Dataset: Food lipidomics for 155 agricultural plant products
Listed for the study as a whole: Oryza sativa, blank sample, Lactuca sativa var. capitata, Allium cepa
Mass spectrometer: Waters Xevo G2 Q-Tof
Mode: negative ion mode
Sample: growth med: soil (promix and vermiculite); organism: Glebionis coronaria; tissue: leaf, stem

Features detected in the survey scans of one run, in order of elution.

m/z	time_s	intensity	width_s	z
807.609	370	5.0e2	4	-
180.837	370	3.8e2	2	-
853.637	370	2.1e2	3	-
792.673	370	3.7e2	3	-
915.699	370	3.7e2	2	-
643.566	370	3.2e2	3	-
762.586	371	4.6e2	2	-
741.639	371	4.3e2	4	-
868.623	371	6.4e2	4	-
123.053	371	1.5e2	2	-
937.528	372	4.2e2	6	-
876.652	372	3.9e2	4	-
144.877	372	2.6e2	3	-
726.647	372	1.9e2	4	-
843.585	372	1.6e2	3	-
514.501	372	5.3e2	2	-
669.447	372	3.8e2	3	1
938.544	372	3.6e2	2	-
195.812	372	2.5e2	1	-
842.567	372	1.7e2	2	-
709.664	373	3.9e2	2	-
952.513	373	3.3e2	3	-
877.663	373	2.8e2	2	-
769.431	373	2.4e2	4	-
991.740	373	2.1e2	4	-
199.808	373	1.7e2	2	-
1097.743	373	1.4e2	3	-
894.656	373	6.0e2	3	-
588.507	373	4.6e2	4	-
641.600	373	3.2e2	3	-
951.521	373	1.8e2	3	-
1581.061	373	4.2e2	1	-
889.667	373	3.1e2	2	-
1127.727	373	2.7e2	2	-
792.685	373	2.0e2	1	-
640.607	373	4.5e2	3	1
802.558	373	2.2e2	3	-
911.681	374	5.4e2	2	1
144.880	374	3.0e2	3	-
807.624	374	2.5e2	2	-
